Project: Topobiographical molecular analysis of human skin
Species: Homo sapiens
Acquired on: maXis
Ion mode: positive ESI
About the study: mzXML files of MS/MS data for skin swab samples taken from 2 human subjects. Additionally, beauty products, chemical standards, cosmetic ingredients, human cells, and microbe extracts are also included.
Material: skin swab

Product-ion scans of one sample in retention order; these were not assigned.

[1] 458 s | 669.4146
545.401 12
546.401 5
585.467 5
586.482 6
589.428 100
590.430 34
591.437 5

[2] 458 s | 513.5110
95.085 14
97.103 9
109.100 11
111.117 8
121.104 9
123.116 8
125.129 5
133.973 5
137.131 17
151.144 7
165.162 8
177.088 8
191.180 14
203.146 7
203.179 6
221.225 15
239.236 100
240.240 18
257.247 89
258.252 20
275.258 26
299.302 6
309.290 6
453.336 16
481.362 8
495.352 7
510.351 25
511.352 12

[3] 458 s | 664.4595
133.084 6
146.094 5
177.110 6
302.703 4
567.444 21
568.448 14
584.473 100
585.480 37
586.472 7
589.427 22
661.429 5
661.484 6
662.406 4

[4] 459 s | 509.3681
98.984 17
107.084 21
121.100 24
177.096 17
191.178 27
197.078 32
197.132 19
209.085 19
239.238 99
240.194 17
250.190 17
253.104 30
257.245 100
275.253 30
283.175 70
284.180 24
354.267 23
427.341 33
428.340 29
436.220 17
466.364 22
467.805 26
471.347 22
493.355 20
493.401 47
494.408 33
506.358 19
507.348 40

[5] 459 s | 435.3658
103.076 10
105.070 9
107.070 9
123.120 12
135.116 10
145.101 14
159.118 16
163.101 15
165.173 9
182.108 10
218.201 9
273.190 9
283.268 13
310.153 9
331.180 15
352.190 13
353.320 18
371.330 45
372.210 9
373.334 13
381.317 18
382.319 12
399.327 100
400.332 42
401.333 10
417.333 18
418.343 15
433.341 18

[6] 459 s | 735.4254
133.084 5
135.079 4
147.114 4
227.205 5
265.103 7
309.125 12
309.276 11
353.228 5
372.192 5
391.274 6
527.405 5
571.416 6
615.442 100
616.451 34
617.455 12
631.449 6
633.456 13
634.459 35
635.459 30
636.459 11
647.116 5
655.444 8
655.494 4
656.495 5
657.428 5
722.656 4
733.438 6
733.483 12

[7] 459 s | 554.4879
105.070 5
127.160 4
133.086 10
142.122 4
177.111 14
177.138 4
182.094 5
211.238 6
221.139 10
239.151 5
255.271 5
256.274 6
265.169 6
299.295 13
300.311 6
301.205 5
313.199 6
327.200 35
328.204 10
331.214 5
331.852 5
399.204 5
493.407 6
529.518 5
537.434 100
538.437 37
539.439 18
551.353 5

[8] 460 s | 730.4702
633.455 100
634.457 35
635.461 6

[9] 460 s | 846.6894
101.129 19
115.149 22
153.164 20
173.209 100
174.213 23
189.103 20
192.225 19
199.235 24
217.211 18
231.270 35
232.274 27
233.250 41
251.210 18
266.255 19
289.328 34
303.311 23
331.334 18
347.389 20
367.381 18
423.348 33
469.846 18
721.735 40
765.780 27
808.268 22
829.875 41
830.899 32
831.716 24
844.259 21

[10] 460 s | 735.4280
109.132 8
200.199 7
237.152 9
239.163 11
265.182 7
265.240 7
271.104 9
283.202 19
287.235 10
309.371 35
325.367 8
327.310 7
331.271 7
347.362 10
385.419 7
435.445 10
486.894 8
527.562 7
615.638 100
616.642 29
617.643 9
631.632 11
633.658 17
634.658 30
635.665 31
636.680 11
655.711 9
723.756 10

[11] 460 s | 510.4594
111.153 5
123.083 4
129.917 4
133.127 12
177.140 4
177.167 17
178.172 5
221.207 19
236.041 4
239.226 6
265.248 6
283.264 34
427.468 7
450.448 5
452.484 4
460.441 7
461.949 5
493.567 100
494.568 28
495.518 4
495.579 8
496.568 6

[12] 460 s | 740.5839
133.126 16
135.157 9
141.159 9
147.161 8
173.199 8
177.174 9
178.164 8
211.007 8
225.121 11
265.220 9
269.271 8
272.278 9
277.232 10
290.250 9
291.356 8
309.377 100
310.380 32
337.210 11
347.393 9
470.359 11
483.381 9
651.597 10
723.061 10
723.756 25
724.746 14
736.621 10
737.631 33
738.625 11

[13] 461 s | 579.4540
102.101 17
117.131 18
133.128 66
134.128 15
155.149 15
177.170 100
221.205 15
283.354 19
289.251 23
295.775 16
328.329 16
333.286 24
387.424 17
407.955 19
458.937 24
469.855 15
471.477 20
523.506 18
562.691 36
571.092 69
571.594 82
572.090 45
573.573 22
574.073 18
577.607 16

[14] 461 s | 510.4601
93.101 5
133.129 24
177.167 12
239.222 5
283.265 28
284.268 5
493.565 100
494.570 40
495.576 9

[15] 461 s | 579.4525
89.091 12
102.100 14
131.110 11
133.127 33
146.140 10
177.149 11
177.169 27
221.202 10
243.254 12
253.257 11
268.205 10
281.286 12
305.264 10
309.375 18
357.439 10
376.319 10
441.360 15
458.931 16
539.445 11
562.701 16
569.028 14
569.526 10
571.093 100
571.597 31
572.099 27
573.568 18
574.066 16
577.486 15

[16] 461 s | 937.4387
95.115 72
121.138 62
179.140 66
201.182 72
203.249 66
210.211 72
267.125 79
350.289 76
402.452 76
407.353 66
476.533 86
821.819 100
867.651 76
867.751 45
871.686 76
933.897 52
934.946 55
935.757 69

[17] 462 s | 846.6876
116.149 25
121.143 28
125.155 33
131.106 29
155.197 36
159.185 25
173.207 100
176.048 27
191.229 27
199.233 32
231.268 43
277.268 27
290.240 25
347.380 41
348.395 31
419.368 27
449.474 27
463.446 27
563.048 27
584.188 27
711.903 33
721.716 32
746.807 27
766.778 57
769.545 27
808.261 40
842.815 27
843.828 29

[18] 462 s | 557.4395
124.124 19
133.127 21
223.137 43
224.132 22
251.759 19
273.776 15
281.147 15
285.100 30
299.154 33
357.175 19
358.187 16
371.217 36
372.217 40
373.218 31
377.337 26
388.909 16
428.432 15
539.560 17
540.569 16
549.075 100
549.577 83
550.075 43
550.574 17
551.549 55
552.051 34
552.558 19
554.639 30
555.634 29

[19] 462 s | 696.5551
117.122 17
120.125 17
177.169 15
203.179 15
207.086 16
219.164 16
225.198 17
266.336 15
271.278 19
293.301 17
309.376 100
310.309 18
310.381 96
319.341 17
353.414 22
365.314 15
367.709 17
437.373 17
441.501 28
442.515 16
469.506 17
609.584 17
634.669 16
651.846 17
679.718 54
679.829 18
680.713 20
693.643 26

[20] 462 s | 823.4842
113.096 25
161.186 27
199.216 39
223.076 26
251.119 26
268.283 25
301.127 25
357.358 27
372.038 25
388.356 27
405.457 25
473.426 27
479.484 27
630.658 27
703.720 100
704.718 38
705.742 51
719.707 25
721.726 40
722.743 64
723.759 52
725.759 36
732.718 31
744.793 58
801.527 29
803.832 25
809.298 27
820.788 32

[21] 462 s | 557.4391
143.179 8
144.078 8
177.111 19
188.107 9
223.064 12
223.161 11
285.016 13
299.061 9
306.158 8
309.196 11
333.187 9
353.209 13
355.073 8
371.100 22
373.102 16
405.759 9
436.770 15
539.388 11
540.230 8
548.836 9
548.901 100
549.400 75
549.906 23
550.472 9
551.374 16
551.884 13
554.455 24
555.467 12

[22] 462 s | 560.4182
102.063 7
103.074 8
109.989 8
135.098 9
177.113 14
265.153 8
267.183 8
296.160 8
329.776 8
366.275 15
375.098 8
377.215 9
399.321 9
436.771 8
439.254 14
481.225 10
509.995 8
523.365 9
540.419 8
542.900 9
548.902 62
549.402 14
549.907 18
551.381 27
551.884 16
557.414 100
557.916 94
558.418 70

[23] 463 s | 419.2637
95.048 9
105.069 7
107.069 6
111.115 7
119.081 7
121.104 10
123.080 7
128.153 9
133.084 17
145.050 7
147.119 6
151.095 8
155.180 6
177.109 7
195.123 31
205.125 7
211.238 5
247.164 7
251.046 11
259.153 7
275.271 5
299.271 6
306.252 6
339.286 100
340.288 19
365.229 6
403.322 5
405.360 98

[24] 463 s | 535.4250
102.068 6
131.069 8
133.085 13
162.992 8
177.110 10
180.997 8
210.118 8
357.338 6
364.291 6
371.097 6
373.212 6
385.798 6
406.246 7
415.257 9
417.235 8
421.232 6
453.183 6
471.190 6
471.332 6
525.291 6
526.887 100
527.389 61
527.890 41
528.388 11
529.365 38
529.862 14
530.354 12
533.324 6

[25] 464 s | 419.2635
89.065 4
115.080 5
125.061 7
133.084 15
139.149 4
143.068 12
149.022 5
151.098 4
177.113 8
195.123 38
205.108 5
205.162 4
235.170 4
251.047 4
258.139 4
299.296 9
300.290 4
339.287 75
340.289 17
361.332 8
383.325 4
399.220 5
402.221 4
405.356 100
406.361 7
417.258 5

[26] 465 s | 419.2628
107.046 7
124.920 7
125.059 11
133.088 14
143.071 22
149.140 8
151.096 7
161.085 7
173.131 8
177.110 8
189.024 7
195.122 26
217.121 8
221.225 7
239.236 16
240.238 8
241.230 7
251.052 8
339.174 7
339.287 100
340.294 25
342.184 7
381.209 8
381.789 8
399.312 12
400.313 10
405.358 32
417.191 14

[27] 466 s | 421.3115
120.083 5
128.149 6
149.022 9
167.146 5
174.986 5
189.919 4
191.179 4
192.115 5
195.123 15
196.127 7
245.216 5
247.211 4
251.044 27
252.051 8
331.164 4
339.287 100
340.291 36
341.293 11
347.256 5
354.177 5
365.317 8
368.164 4
377.339 5
405.216 5
405.357 25
406.356 5
419.238 5
419.435 4

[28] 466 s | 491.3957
133.086 12
177.113 4
179.118 5
192.222 4
195.127 4
221.142 4
276.159 4
295.230 5
317.709 5
362.226 9
362.725 4
371.742 4
373.211 14
373.713 4
457.359 4
471.397 5
474.352 5
477.384 5
482.860 100
483.362 47
483.863 18
484.026 6
484.372 9
485.341 15
485.841 17
486.672 5
488.349 5
489.348 4

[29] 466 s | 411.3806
93.071 33
107.069 69
130.996 30
132.096 34
133.104 42
139.152 39
143.100 38
149.098 31
177.094 28
177.130 33
187.030 59
191.179 33
237.165 31
249.103 30
270.164 36
317.302 100
318.295 31
327.214 36
334.341 33
357.282 34
363.305 39
372.891 31
378.417 34
393.353 47
394.344 23
396.420 78

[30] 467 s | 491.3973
133.093 8
177.089 4
177.111 5
199.126 4
221.143 4
269.285 4
276.148 5
313.305 4
319.764 6
362.221 15
362.718 4
370.730 11
371.241 6
373.217 5
377.206 6
471.189 5
482.861 100
483.361 41
483.862 12
484.875 4
485.337 33
485.839 6
486.340 8

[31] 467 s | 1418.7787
105.037 32
177.093 65
178.099 33
201.113 100
255.163 36
273.169 39
377.199 39
383.200 41
401.218 45
402.217 27
601.349 27
602.339 27
641.316 53
799.397 31
841.415 40
945.445 53
999.490 37
1041.510 29
1095.577 27
1096.563 28
1413.762 47
1414.754 79
1415.770 70
1416.756 36

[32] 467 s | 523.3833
100.015 31
119.089 31
177.110 33
195.136 31
199.130 38
200.156 34
209.074 41
212.123 31
228.141 31
229.181 38
245.137 30
270.309 31
282.275 30
283.175 52
293.715 31
299.058 42
300.159 30
309.280 100
310.283 50
311.285 38
321.228 33
323.241 33
398.168 30
485.366 38
489.331 30
521.211 91
521.341 98
521.400 55

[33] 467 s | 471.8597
133.085 13
155.101 7
177.113 17
211.121 7
221.141 15
254.137 12
313.310 12
333.189 14
340.209 22
340.711 15
341.775 7
351.206 14
351.705 11
353.220 10
377.213 9
427.359 10
452.336 8
454.333 8
460.846 85
461.349 63
461.427 8
461.848 19
463.324 100
463.829 44
464.332 26
465.327 9
469.362 35
469.863 31

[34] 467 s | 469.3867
133.085 13
134.088 4
177.112 8
232.127 6
322.232 6
340.208 8
340.708 6
344.247 5
348.723 4
351.206 6
375.209 4
377.217 4
427.317 7
453.200 4
460.848 100
461.349 53
461.848 13
462.358 6
463.323 37
463.827 17
464.337 5

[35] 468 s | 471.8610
133.086 14
166.094 9
177.112 10
199.126 7
221.138 7
232.130 7
265.162 12
277.139 6
340.209 23
340.714 12
344.265 6
348.719 12
349.223 7
351.203 14
351.701 8
377.216 7
439.350 7
452.843 7
460.848 70
461.349 44
461.851 26
463.326 100
463.826 37
464.331 15
469.277 5
469.361 65
469.492 6
469.858 32

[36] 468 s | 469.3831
133.084 9
175.017 5
210.118 7
221.135 5
243.053 5
243.149 5
252.173 5
296.338 5
298.168 8
340.207 9
348.720 13
351.198 15
351.701 6
363.792 8
366.267 13
415.251 5
433.368 6
443.371 5
452.331 6
458.302 5
460.847 100
461.349 72
461.851 18
462.354 7
463.325 58
463.824 27
464.324 6
467.368 5

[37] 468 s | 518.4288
92.061 6
125.094 8
166.091 6
169.085 6
171.099 11
172.105 7
188.107 8
189.115 9
215.129 10
227.128 100
228.133 12
229.139 6
240.246 9
243.120 14
245.139 93
247.142 6
313.273 86
314.276 27
315.281 6
331.278 6
376.265 7
381.204 7
481.355 10
482.353 7
483.368 55
484.367 28
485.358 8
487.396 6

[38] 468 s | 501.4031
98.105 8
107.091 8
123.060 7
123.077 8
125.096 22
166.081 9
171.101 10
172.105 9
177.094 9
190.122 9
191.184 10
227.127 57
228.133 14
229.133 16
239.244 13
243.126 10
245.139 82
246.143 14
313.274 100
314.279 15
321.186 8
363.222 9
440.238 7
475.316 7
481.358 17
483.369 48
484.372 23
485.376 22

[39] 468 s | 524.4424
107.965 24
133.085 27
153.133 29
177.111 25
183.214 22
195.127 25
200.139 23
223.133 23
232.128 29
238.119 22
257.247 26
265.094 23
265.162 22
283.254 23
284.178 31
285.282 29
286.286 27
311.215 23
311.279 23
351.301 23
355.316 29
479.393 100
507.511 26
517.910 23
521.211 60
521.344 34
521.385 38
522.341 54

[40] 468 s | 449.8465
133.087 12
153.165 7
188.102 7
199.124 8
210.116 8
225.254 8
230.154 10
232.130 12
254.145 12
287.183 8
318.201 32
326.711 7
329.184 38
329.688 18
330.186 7
333.188 10
340.216 7
376.242 7
397.311 8
437.234 9
438.835 30
439.336 56
439.832 24
441.312 100
441.813 30
442.310 11
447.349 12
448.344 8

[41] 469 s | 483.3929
109.100 41
123.119 43
125.100 80
127.082 49
133.093 45
135.117 57
141.111 65
155.105 41
167.084 39
189.117 67
190.108 43
199.127 39
205.011 41
205.154 39
230.160 41
239.243 69
307.189 43
326.793 43
330.314 45
372.128 41
409.341 41
420.413 43
435.368 59
439.289 41
445.377 53
480.380 67
481.259 41
481.366 100

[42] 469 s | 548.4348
111.117 24
112.086 18
133.087 24
145.103 16
177.109 21
183.215 15
188.099 14
194.107 16
201.124 15
233.129 15
287.176 14
325.264 14
395.487 17
414.753 16
417.232 14
442.835 16
485.333 18
505.229 17
520.869 19
530.904 15
535.375 15
539.496 15
539.891 100
540.395 34
540.898 26
541.414 19
542.379 21
546.449 24

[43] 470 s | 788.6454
111.044 14
121.103 15
133.086 14
171.102 18
177.113 51
204.155 17
265.166 37
309.200 23
313.306 20
353.207 24
358.336 17
369.233 15
384.228 17
391.248 15
394.250 17
411.041 17
469.921 17
480.261 14
507.417 16
547.272 14
547.328 22
719.810 15
771.582 100
772.584 72
773.499 51
784.874 15
786.505 19
786.583 18

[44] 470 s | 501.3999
95.085 6
125.094 14
135.084 7
171.102 5
175.151 5
185.011 5
187.094 5
189.116 12
195.126 6
221.139 6
227.128 52
228.129 16
244.767 5
245.138 39
245.218 5
295.145 6
307.325 6
313.274 31
314.276 8
405.360 5
453.293 5
481.254 6
481.346 6
483.367 100
484.370 35
485.382 6
487.413 5
499.299 5

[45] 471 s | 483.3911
141.113 78
157.092 43
157.110 57
177.113 48
189.109 91
196.129 52
198.147 61
199.133 43
207.106 43
215.186 46
227.128 89
259.210 43
267.180 43
271.271 43
277.205 48
285.282 48
341.227 46
372.192 43
403.254 43
435.363 48
439.390 43
446.800 50
464.365 48
468.375 48
480.388 57
481.361 100
481.403 63
481.802 43

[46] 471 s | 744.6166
89.061 15
133.084 27
133.102 17
157.102 16
159.117 15
177.112 34
211.010 15
221.139 33
232.183 19
233.147 15
269.723 23
305.088 18
309.204 16
313.314 24
337.105 43
338.102 16
354.215 15
383.309 22
397.252 35
425.339 15
447.281 15
479.333 16
566.394 15
726.488 26
727.553 100
728.562 39
729.552 20
741.104 16

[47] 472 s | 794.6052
109.101 15
112.119 15
118.091 16
177.092 26
177.116 19
206.137 21
215.134 16
244.163 15
265.167 17
277.217 17
375.221 17
402.364 17
431.917 15
443.321 15
449.315 15
536.433 15
563.358 20
577.306 35
581.358 16
623.300 16
628.523 15
769.389 16
774.618 19
790.622 100
791.521 24
791.617 62
792.618 19
792.859 18

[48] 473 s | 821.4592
106.038 27
111.044 45
112.048 27
123.086 25
139.109 25
177.092 43
178.088 36
183.102 41
296.150 26
306.089 28
423.201 34
425.197 28
479.329 27
527.214 27
578.305 27
599.285 100
600.290 41
601.279 35
617.295 77
618.298 28
750.534 30
775.544 36
800.460 30
801.462 32
802.433 28
817.603 28
818.560 27
819.528 33

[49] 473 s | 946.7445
95.083 58
101.063 64
109.097 44
139.041 53
161.120 50
169.067 56
173.102 56
201.009 56
270.224 53
292.031 58
311.290 56
333.196 36
381.187 61
401.153 58
457.387 53
485.252 100
486.249 75
499.379 56
555.376 56
556.464 61
559.356 53
705.417 53
733.519 53
878.543 61
929.675 83
942.637 44
943.396 50
944.567 58

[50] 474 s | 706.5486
111.115 21
149.101 21
153.091 19
177.104 20
187.167 20
191.105 21
227.200 23
245.180 24
271.159 20
297.173 21
314.867 21
318.792 22
335.155 21
351.220 20
355.222 21
365.131 38
390.292 22
427.363 21
477.251 22
485.256 21
623.414 20
685.537 62
686.544 23
702.562 100
703.477 26
703.562 65
704.469 24
704.852 22

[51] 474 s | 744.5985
97.101 25
115.114 22
133.065 25
133.086 58
169.201 21
173.092 25
173.153 46
177.107 23
205.105 21
225.261 25
227.130 34
265.166 20
273.699 21
313.312 48
347.293 22
446.407 23
479.233 25
503.250 22
506.768 22
647.462 31
683.529 25
689.351 21
689.492 21
713.516 25
727.551 100
728.554 58
729.563 31
741.535 23
